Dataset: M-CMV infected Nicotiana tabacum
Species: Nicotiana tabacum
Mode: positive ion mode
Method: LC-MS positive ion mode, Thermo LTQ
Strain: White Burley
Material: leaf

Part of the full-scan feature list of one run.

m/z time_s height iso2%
181.1 247 4.6e5 -
244.1 247 2.4e5 -
838.0 247 1.9e5 17
821.2 247 1.7e5 -
249.2 247 8.1e4 -
298.3 248 8.6e4 -
548.1 250 3.8e5 15
209.1 250 1.9e5 -
553.4 250 1.2e5 -
547.3 250 8.3e4 -
294.1 251 8.7e4 -
348.2 251 1.2e5 -
278.3 252 6.0e6 3
342.2 253 2.2e5 -
212.1 253 1.4e6 -
213.1 253 4.2e5 -
548.1 253 1.1e5 -
211.4 254 3.2e5 -
195.2 254 1.8e5 -
450.3 257 1.7e6 5
455.4 257 9.7e5 5
954.5 257 1.1e5 26
318.1 259 3.5e5 -
323.4 259 1.3e5 -
246.3 260 1.7e5 -
359.3 260 1.3e5 14
488.1 260 9.6e4 15
190.0 261 1.3e5 -
372.2 262 9.9e4 18
357.4 262 9.5e4 -
352.1 262 9.1e4 19
220.1 263 1.4e5 14
304.1 265 1.1e5 -
807.5 267 2.9e6 13
829.6 267 8.3e5 15
95.6 267 3.5e5 -
954.5 269 1.5e5 -
347.3 271 8.4e4 -
403.4 272 8.7e4 16
374.2 273 1.6e5 -
420.2 273 1.3e5 -
96.0 274 1.1e6 -
470.3 274 3.4e6 5
475.4 274 8.3e5 7
453.4 274 1.1e5 12
394.3 275 6.3e5 5
399.3 275 2.3e5 7
288.1 276 1.2e5 -
293.3 276 9.9e4 -
805.4 276 1.5e5 15
433.0 277 1.7e5 -
226.1 277 8.4e6 -
227.0 277 2.9e6 2
225.4 277 2.1e6 -
209.2 277 1.1e6 -
231.1 277 4.2e5 -
208.3 277 3.5e5 -
210.3 277 3.4e5 -
232.1 277 1.4e5 -
439.0 277 8.4e4 -
433.7 278 7.9e5 -
490.1 278 1.7e6 5
495.3 278 2.7e5 10
473.3 278 9.0e4 -
390.2 278 8.7e4 -
95.6 279 3.5e5 -
507.4 279 1.2e5 -
256.0 279 8.6e4 -
502.1 280 2.8e5 8
331.2 280 4.0e5 -
332.1 280 2.4e5 -
314.1 280 1.7e5 -
330.4 280 1.5e5 -
426.3 280 1.2e5 -
315.2 280 9.4e4 -
336.3 280 9.4e4 -
436.2 282 1.6e5 -
223.0 284 9.0e4 -
234.1 284 1.2e5 -
502.1 285 3.6e5 6
507.5 285 2.5e5 7
805.4 286 5.0e5 15
216.0 286 5.2e5 8
199.0 286 2.4e5 -
827.5 286 1.4e5 20
221.2 286 9.5e4 -
422.3 288 9.5e4 -
427.4 288 8.4e4 -
351.4 289 1.1e6 5
274.4 289 4.2e5 4
674.4 289 2.8e5 -
213.0 289 1.6e5 -
311.2 289 1.2e5 -
293.3 289 8.9e4 -
346.2 290 5.1e6 3
679.0 290 1.2e6 -
158.1 290 2.5e5 -
318.5 290 1.0e5 -
701.4 290 7.9e4 19
310.3 290 7.8e4 -
